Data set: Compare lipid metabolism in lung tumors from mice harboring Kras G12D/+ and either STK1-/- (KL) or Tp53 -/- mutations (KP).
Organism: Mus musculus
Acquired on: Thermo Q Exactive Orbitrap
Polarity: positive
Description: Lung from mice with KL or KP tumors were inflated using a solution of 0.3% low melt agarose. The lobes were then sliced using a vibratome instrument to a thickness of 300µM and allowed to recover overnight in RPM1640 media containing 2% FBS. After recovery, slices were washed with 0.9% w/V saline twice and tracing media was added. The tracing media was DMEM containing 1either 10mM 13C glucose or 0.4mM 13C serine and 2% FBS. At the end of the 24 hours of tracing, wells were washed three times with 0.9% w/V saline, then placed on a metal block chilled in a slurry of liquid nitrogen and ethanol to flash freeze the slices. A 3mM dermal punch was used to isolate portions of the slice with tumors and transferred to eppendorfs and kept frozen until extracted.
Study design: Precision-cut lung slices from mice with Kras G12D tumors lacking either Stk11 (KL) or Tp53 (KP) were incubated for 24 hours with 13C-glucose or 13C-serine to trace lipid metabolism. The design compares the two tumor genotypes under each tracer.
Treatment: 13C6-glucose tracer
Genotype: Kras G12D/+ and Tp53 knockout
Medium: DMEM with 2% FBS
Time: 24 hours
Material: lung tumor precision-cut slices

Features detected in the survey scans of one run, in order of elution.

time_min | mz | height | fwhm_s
16.42 | 790.781 | 1.5e6 | 9
16.42 | 907.774 | 1.5e6 | 42
16.42 | 939.684 | 1.4e6 | 24
16.42 | 1476.997 | 1.2e6 | 13
16.42 | 882.752 | 8.9e5 | 6
16.42 | 868.681 | 8.2e5 | 11
16.42 | 851.701 | 7.8e5 | 17
16.42 | 803.825 | 7.0e5 | 9
16.42 | 869.819 | 6.9e5 | 28
16.43 | 775.731 | 3.1e6 | 12
16.43 | 1050.928 | 1.2e6 | 10
16.43 | 776.673 | 1.1e6 | 9
16.44 | 864.801 | 2.3e6 | 20
16.44 | 1456.018 | 1.0e6 | 13
16.45 | 923.710 | 6.0e6 | 27
16.45 | 778.741 | 2.6e6 | 10
16.45 | 942.694 | 1.7e6 | 15
16.45 | 925.716 | 1.6e6 | 25
16.45 | 940.687 | 1.1e6 | 12
16.45 | 963.786 | 7.4e5 | 21
16.47 | 601.519 | 3.4e6 | 13
16.47 | 1455.015 | 2.4e6 | 10
16.47 | 1475.994 | 1.4e6 | 14
16.47 | 951.775 | 9.6e5 | 9
16.48 | 1471.038 | 2.8e6 | 11
16.48 | 914.817 | 8.0e5 | 11
16.48 | 1008.802 | 6.2e5 | 9
16.49 | 746.681 | 4.6e6 | 20
16.49 | 1454.011 | 2.6e6 | 12
16.49 | 713.606 | 9.3e5 | 22
16.50 | 748.688 | 1.1e6 | 19
16.52 | 868.815 | 1.6e6 | 21
16.53 | 1128.316 | 4.8e6 | 6
16.53 | 931.794 | 9.5e5 | 15
16.53 | 858.827 | 6.2e5 | 7
16.54 | 675.605 | 6.5e5 | 10
16.54 | 907.797 | 6.0e5 | 10
16.55 | 747.684 | 2.7e6 | 21
16.57 | 868.680 | 5.9e5 | 6
16.60 | 546.525 | 3.5e6 | 6
16.60 | 956.798 | 2.7e6 | 18
16.60 | 986.852 | 1.4e6 | 25
16.60 | 960.750 | 6.7e5 | 10
16.61 | 529.498 | 3.3e6 | 6
16.61 | 990.702 | 1.2e6 | 24
16.61 | 1048.833 | 9.6e5 | 15
16.61 | 832.767 | 6.4e5 | 17
16.61 | 866.702 | 6.2e5 | 12
16.62 | 841.802 | 5.3e6 | 16
16.62 | 886.677 | 1.5e6 | 10
16.62 | 638.587 | 1.4e6 | 13
16.62 | 915.683 | 1.3e6 | 24
16.62 | 932.804 | 6.0e5 | 28
16.62 | 809.491 | 3.5e6 | 7
16.62 | 1010.792 | 8.6e5 | 18
16.63 | 1002.848 | 9.0e5 | 15
16.63 | 959.746 | 8.3e5 | 18
16.64 | 593.587 | 6.0e5 | 7
16.65 | 885.673 | 2.3e6 | 10
16.65 | 865.699 | 2.3e6 | 11
16.65 | 883.728 | 1.7e6 | 9
16.65 | 824.714 | 9.0e5 | 10
16.66 | 935.770 | 1.7e6 | 9
16.66 | 1003.852 | 7.1e5 | 13
16.66 | 945.730 | 6.4e5 | 10
16.66 | 628.624 | 6.3e5 | 4
16.67 | 930.756 | 4.9e6 | 12
16.67 | 830.760 | 3.1e6 | 17
16.67 | 535.508 | 8.2e5 | 17
16.69 | 933.764 | 6.2e6 | 12
16.69 | 929.757 | 3.1e6 | 48
16.69 | 938.817 | 6.9e5 | 12
16.69 | 680.691 | 6.7e6 | 8
16.69 | 880.744 | 5.7e6 | 21
16.69 | 1021.796 | 4.0e6 | 13
16.69 | 975.732 | 2.6e6 | 26
16.69 | 918.695 | 2.1e6 | 18
16.69 | 831.763 | 2.0e6 | 15
16.69 | 896.719 | 1.4e6 | 13
16.69 | 725.694 | 1.0e6 | 14
16.69 | 936.776 | 9.3e5 | 16
16.69 | 885.732 | 8.0e5 | 14
16.71 | 1079.936 | 8.0e5 | 21
16.72 | 954.847 | 3.2e6 | 41
16.73 | 1018.785 | 3.4e6 | 14
16.74 | 647.574 | 2.0e6 | 18
16.74 | 642.618 | 1.3e6 | 13
16.74 | 838.805 | 8.0e5 | 21
16.75 | 899.710 | 6.1e6 | 27
16.75 | 1022.799 | 3.0e6 | 11
16.75 | 927.811 | 2.9e6 | 48
16.75 | 1497.054 | 1.2e6 | 12
16.75 | 919.698 | 1.0e6 | 16
16.75 | 939.786 | 9.6e5 | 21
16.75 | 627.535 | 9.0e5 | 13
16.75 | 916.808 | 7.5e5 | 20
16.75 | 724.717 | 7.2e5 | 6
16.75 | 726.697 | 6.9e5 | 15
16.75 | 1503.013 | 5.9e5 | 8
16.76 | 992.709 | 3.1e6 | 22
16.76 | 1077.930 | 3.0e6 | 20
16.76 | 904.796 | 1.1e6 | 17
16.76 | 650.513 | 5.8e5 | 13
16.76 | 1014.804 | 9.8e5 | 14
16.76 | 916.687 | 8.8e5 | 21
16.77 | 901.717 | 1.4e6 | 27
16.77 | 576.497 | 7.5e5 | 6
16.78 | 881.746 | 1.7e6 | 20
16.78 | 573.488 | 7.4e5 | 30
16.79 | 878.798 | 1.7e6 | 21
16.79 | 989.699 | 1.6e6 | 23
16.79 | 1498.057 | 1.3e6 | 8
16.79 | 1480.026 | 1.1e6 | 7
16.80 | 978.741 | 3.5e6 | 15
16.80 | 1001.790 | 1.5e6 | 19
16.80 | 1013.803 | 1.3e6 | 23
16.80 | 927.774 | 1.3e6 | 12
16.80 | 647.503 | 1.0e6 | 20
16.80 | 1502.010 | 7.1e5 | 10
16.81 | 900.713 | 4.3e6 | 26
16.81 | 835.795 | 3.8e6 | 25
16.81 | 991.705 | 6.1e5 | 25
16.82 | 1499.061 | 6.0e5 | 9
16.82 | 1002.795 | 1.1e6 | 15
16.83 | 834.791 | 6.4e6 | 26
16.83 | 837.774 | 5.0e6 | 19
16.83 | 859.749 | 3.8e6 | 28
16.83 | 924.714 | 3.2e6 | 15
16.83 | 857.742 | 2.7e6 | 22
16.83 | 887.789 | 1.5e6 | 16
16.83 | 837.801 | 1.4e6 | 20
16.83 | 518.369 | 8.6e5 | 88
16.83 | 599.504 | 8.2e5 | 16
16.83 | 963.786 | 8.0e5 | 9
16.83 | 943.698 | 7.9e5 | 12
16.83 | 951.774 | 6.0e5 | 12
16.84 | 926.720 | 5.7e6 | 16
16.84 | 656.619 | 6.0e5 | 9
16.85 | 675.684 | 1.1e6 | 7
16.88 | 692.692 | 2.4e6 | 8
16.88 | 674.681 | 2.3e6 | 8
16.88 | 836.799 | 1.2e6 | 24
16.88 | 561.524 | 9.4e5 | 22
16.88 | 522.524 | 8.3e5 | 10
16.89 | 838.777 | 1.3e6 | 18
16.89 | 856.739 | 4.4e6 | 26
16.89 | 886.786 | 2.0e6 | 22
16.89 | 825.716 | 7.3e5 | 9
16.90 | 923.710 | 4.5e6 | 16
16.90 | 942.695 | 1.4e6 | 13
16.90 | 925.718 | 1.2e6 | 14
16.90 | 939.684 | 1.0e6 | 13
16.91 | 874.655 | 6.4e5 | 9
16.92 | 723.605 | 9.7e5 | 14
16.93 | 824.713 | 1.2e6 | 12
16.94 | 909.732 | 9.3e5 | 24
16.94 | 722.666 | 7.1e5 | 9
16.96 | 821.814 | 1.2e6 | 13
16.96 | 930.849 | 4.9e6 | 52
16.96 | 834.746 | 9.6e5 | 31
16.97 | 835.749 | 4.8e6 | 29
16.97 | 809.774 | 4.6e6 | 14
16.97 | 910.787 | 4.4e6 | 17
16.97 | 832.739 | 3.9e6 | 30
16.97 | 979.772 | 1.3e6 | 17
16.97 | 851.762 | 7.7e5 | 9
16.98 | 821.733 | 3.7e6 | 16
16.98 | 813.787 | 2.3e6 | 15
16.98 | 819.727 | 1.7e6 | 18
16.99 | 807.767 | 6.4e6 | 16
16.99 | 803.753 | 6.3e6 | 15
16.99 | 802.750 | 4.2e6 | 28
16.99 | 1024.833 | 2.1e6 | 23
16.99 | 819.807 | 1.7e6 | 15
16.99 | 855.778 | 7.3e5 | 15
16.99 | 852.705 | 6.3e5 | 12
17.00 | 816.797 | 1.8e6 | 14
17.00 | 693.558 | 9.4e5 | 10
17.00 | 823.821 | 8.6e5 | 11
17.00 | 936.803 | 8.2e5 | 16
17.00 | 822.817 | 7.0e5 | 12
17.01 | 889.668 | 8.7e5 | 14
17.01 | 526.482 | 7.5e5 | 24
17.01 | 552.498 | 6.8e5 | 10
17.02 | 802.689 | 2.4e6 | 29
17.02 | 850.729 | 7.2e5 | 13
17.03 | 873.695 | 3.6e6 | 14
17.03 | 911.790 | 2.9e6 | 15
17.03 | 817.801 | 2.3e6 | 15
17.03 | 853.769 | 6.8e5 | 15
17.03 | 820.731 | 5.9e5 | 16
17.03 | 808.770 | 3.6e6 | 15
17.03 | 818.723 | 3.2e6 | 18
17.03 | 980.775 | 9.4e5 | 19
17.05 | 901.760 | 6.7e5 | 8
17.06 | 822.737 | 2.2e6 | 16
17.06 | 1026.839 | 6.3e5 | 15
17.07 | 878.720 | 3.1e6 | 29
17.07 | 874.700 | 2.3e6 | 11
17.07 | 893.823 | 1.6e6 | 16
17.07 | 892.818 | 1.5e6 | 12
17.07 | 886.737 | 6.3e5 | 13
17.08 | 876.704 | 5.3e6 | 16
17.08 | 999.822 | 3.0e6 | 20
17.08 | 739.655 | 1.4e6 | 11
17.08 | 961.794 | 5.8e5 | 13
17.08 | 896.832 | 5.8e5 | 7
17.09 | 1025.837 | 1.8e6 | 41
17.09 | 887.800 | 1.7e6 | 8
17.10 | 879.723 | 1.7e6 | 13
17.10 | 890.672 | 5.9e5 | 17
17.10 | 875.711 | 3.5e6 | 28
17.10 | 877.707 | 3.2e6 | 16
17.10 | 886.800 | 1.4e6 | 8
17.10 | 892.678 | 1.2e6 | 15
17.10 | 1451.994 | 7.4e5 | 10
17.10 | 891.684 | 7.3e5 | 27
17.10 | 910.818 | 6.2e5 | 3
17.10 | 736.645 | 6.1e5 | 12
17.11 | 889.808 | 2.1e6 | 13
17.11 | 978.793 | 1.9e6 | 16
17.11 | 1447.038 | 7.7e5 | 13
17.11 | 854.760 | 6.3e5 | 16
17.12 | 1430.012 | 9.2e5 | 8
17.13 | 998.818 | 3.8e6 | 19
17.13 | 885.795 | 2.5e6 | 12
17.13 | 523.472 | 6.8e5 | 21
17.14 | 977.791 | 3.0e6 | 15
17.14 | 970.714 | 1.2e6 | 19
17.15 | 965.699 | 2.4e6 | 28
17.15 | 979.797 | 6.5e5 | 15
17.16 | 989.802 | 2.4e6 | 17
17.16 | 891.816 | 2.0e6 | 16
17.17 | 986.792 | 9.8e5 | 27
17.17 | 626.513 | 1.0e6 | 14
17.17 | 598.577 | 7.2e5 | 7
17.18 | 901.778 | 7.9e5 | 14
17.18 | 627.535 | 6.1e5 | 19
17.18 | 903.775 | 6.1e5 | 10
17.19 | 951.732 | 3.1e6 | 19
17.19 | 951.792 | 3.0e6 | 15
17.20 | 968.709 | 4.9e6 | 18
17.20 | 1004.864 | 2.1e6 | 29
17.21 | 990.805 | 1.4e6 | 13
17.21 | 726.619 | 1.1e6 | 4
17.21 | 800.682 | 9.4e5 | 18
17.21 | 1010.695 | 8.1e5 | 7
17.22 | 979.852 | 7.4e5 | 31
17.23 | 975.783 | 9.0e5 | 12
17.23 | 912.776 | 6.7e5 | 9
17.23 | 988.799 | 5.8e5 | 18
17.24 | 966.703 | 1.6e6 | 30
17.24 | 1005.867 | 1.7e6 | 32
17.24 | 886.849 | 8.6e5 | 11
17.26 | 833.743 | 2.3e6 | 30
17.26 | 1429.389 | 1.4e6 | 10
17.26 | 919.697 | 6.2e5 | 19
17.26 | 958.775 | 5.8e5 | 16
17.27 | 983.865 | 5.8e5 | 24
17.28 | 1425.393 | 3.5e6 | 13
17.28 | 866.833 | 1.3e6 | 17
17.28 | 803.693 | 1.2e6 | 13
17.28 | 901.716 | 9.5e5 | 14
17.28 | 914.720 | 6.8e5 | 12
17.29 | 860.753 | 9.9e5 | 17
17.29 | 628.603 | 7.2e5 | 22
17.29 | 961.788 | 6.9e5 | 16
17.30 | 959.779 | 2.7e6 | 22
17.30 | 1651.446 | 6.6e5 | 17
17.30 | 962.854 | 6.6e5 | 22
17.30 | 1427.391 | 2.7e6 | 14
17.30 | 603.535 | 7.6e5 | 13
17.30 | 1000.746 | 5.9e5 | 12
17.31 | 995.789 | 6.7e6 | 27
17.31 | 884.842 | 3.4e6 | 14
17.31 | 1424.392 | 2.0e6 | 14
17.31 | 1649.448 | 1.2e6 | 20
17.31 | 867.837 | 8.3e5 | 17
17.31 | 917.794 | 6.2e5 | 19
17.32 | 956.769 | 2.4e6 | 23
17.32 | 859.749 | 2.1e6 | 17
17.32 | 758.570 | 1.6e6 | 3
17.32 | 813.685 | 1.3e6 | 3
17.32 | 849.775 | 1.3e6 | 3
17.32 | 815.701 | 8.1e5 | 6
17.32 | 1006.869 | 7.8e5 | 13
17.32 | 761.578 | 7.2e5 | 4
17.32 | 782.570 | 6.6e5 | 4
17.33 | 905.827 | 5.4e6 | 20
17.34 | 899.790 | 5.9e6 | 20
17.34 | 929.836 | 4.2e6 | 32
17.34 | 887.817 | 3.3e6 | 18
17.34 | 953.757 | 2.9e6 | 10
17.34 | 885.845 | 2.0e6 | 16
17.34 | 799.679 | 1.8e6 | 15
17.34 | 1002.751 | 1.8e6 | 10
17.34 | 934.823 | 1.3e6 | 28
17.35 | 904.824 | 2.3e6 | 22
17.35 | 960.782 | 1.6e6 | 22
17.35 | 1646.448 | 8.8e5 | 13
17.35 | 999.743 | 8.7e5 | 12
17.35 | 867.780 | 8.3e5 | 29
17.35 | 551.504 | 5.9e5 | 18
17.36 | 1456.028 | 6.1e5 | 15
17.36 | 1473.054 | 6.0e5 | 14
17.36 | 970.737 | 5.8e5 | 10
17.37 | 912.838 | 2.4e6 | 24
17.38 | 936.838 | 1.4e6 | 24
17.38 | 969.733 | 6.1e5 | 13
17.39 | 931.847 | 4.0e6 | 55
17.39 | 862.822 | 2.2e6 | 27
17.39 | 862.786 | 1.8e6 | 24
17.39 | 1650.447 | 1.0e6 | 20
17.39 | 1012.927 | 9.4e5 | 30
17.39 | 889.762 | 8.3e5 | 18
17.39 | 903.744 | 7.5e5 | 21
17.39 | 868.784 | 6.2e5 | 18
17.40 | 928.833 | 6.7e6 | 29
17.42 | 958.858 | 1.1e6 | 13
17.43 | 1648.448 | 1.1e6 | 23
17.44 | 768.666 | 9.3e5 | 13
17.46 | 879.742 | 2.1e6 | 22
17.46 | 937.754 | 6.7e5 | 4
17.46 | 894.829 | 6.6e5 | 10
17.47 | 913.841 | 1.5e6 | 25
17.47 | 563.540 | 9.8e5 | 24
17.47 | 765.671 | 9.4e5 | 8
17.48 | 856.776 | 5.0e6 | 27
17.48 | 696.665 | 1.8e6 | 23
17.48 | 937.840 | 1.0e6 | 26
17.48 | 946.715 | 8.8e5 | 14
17.48 | 959.861 | 8.6e5 | 13
17.48 | 782.723 | 8.0e5 | 14
17.48 | 824.770 | 6.2e5 | 15
17.49 | 966.805 | 1.1e6 | 16
17.50 | 863.790 | 1.0e6 | 27
17.50 | 599.503 | 8.4e5 | 16
17.50 | 724.528 | 6.0e5 | 10
17.51 | 941.699 | 2.6e6 | 16
17.51 | 953.790 | 2.4e6 | 14
17.51 | 964.799 | 6.2e5 | 13
17.51 | 1000.832 | 1.5e6 | 24
17.51 | 585.524 | 7.1e5 | 15
17.51 | 913.766 | 5.8e5 | 12
17.52 | 944.710 | 3.9e6 | 16
17.52 | 935.746 | 1.9e6 | 20
17.52 | 967.807 | 6.1e5 | 12
17.53 | 942.702 | 2.0e6 | 15
17.53 | 800.713 | 1.8e6 | 15
17.53 | 602.513 | 9.3e5 | 14
17.53 | 958.821 | 5.9e5 | 21
17.53 | 904.747 | 5.8e5 | 9
17.54 | 887.771 | 2.1e6 | 16
17.55 | 965.802 | 1.8e6 | 15
17.55 | 962.791 | 1.2e6 | 20
17.55 | 1001.835 | 1.2e6 | 20
17.55 | 623.503 | 9.5e5 | 14
17.55 | 934.852 | 8.8e5 | 24
17.57 | 927.732 | 2.9e6 | 15
17.57 | 913.805 | 6.0e5 | 12
17.58 | 863.826 | 1.6e6 | 22
17.58 | 859.757 | 8.4e5 | 14
17.58 | 1018.785 | 6.8e5 | 10
17.59 | 669.637 | 4.6e6 | 19
17.59 | 932.770 | 2.2e6 | 18
17.59 | 830.773 | 8.2e5 | 15
17.59 | 1723.466 | 6.8e5 | 13
17.59 | 1021.795 | 6.6e5 | 11
17.60 | 861.765 | 1.7e6 | 19
17.60 | 936.750 | 1.3e6 | 20
17.60 | 912.802 | 7.7e5 | 10
17.60 | 860.808 | 7.5e5 | 11
17.60 | 1013.931 | 7.5e5 | 30
17.60 | 887.710 | 7.0e5 | 16
17.60 | 733.557 | 6.5e5 | 8
17.61 | 933.849 | 1.7e6 | 29
17.61 | 835.790 | 1.0e6 | 14
17.61 | 890.721 | 7.9e5 | 15
17.62 | 905.758 | 1.2e6 | 20
17.62 | 1722.467 | 7.1e5 | 10
17.63 | 832.779 | 1.3e6 | 15
17.64 | 858.755 | 1.5e6 | 15
17.64 | 909.806 | 1.1e6 | 14
17.64 | 752.728 | 8.2e5 | 22
17.65 | 951.819 | 5.4e6 | 27
17.65 | 976.735 | 5.2e6 | 14
17.65 | 899.710 | 4.6e6 | 17
17.65 | 688.696 | 2.6e6 | 9
17.65 | 935.778 | 1.7e6 | 17
17.65 | 907.797 | 1.7e6 | 13
17.65 | 903.785 | 1.5e6 | 12
17.65 | 831.776 | 1.4e6 | 13
17.65 | 829.769 | 1.4e6 | 15
17.65 | 827.762 | 1.4e6 | 14
17.65 | 933.772 | 1.3e6 | 15
17.65 | 549.488 | 6.4e5 | 15
17.65 | 837.796 | 6.4e5 | 12
17.65 | 973.726 | 4.7e6 | 14
17.65 | 902.720 | 4.2e6 | 15
17.65 | 886.819 | 2.6e6 | 30
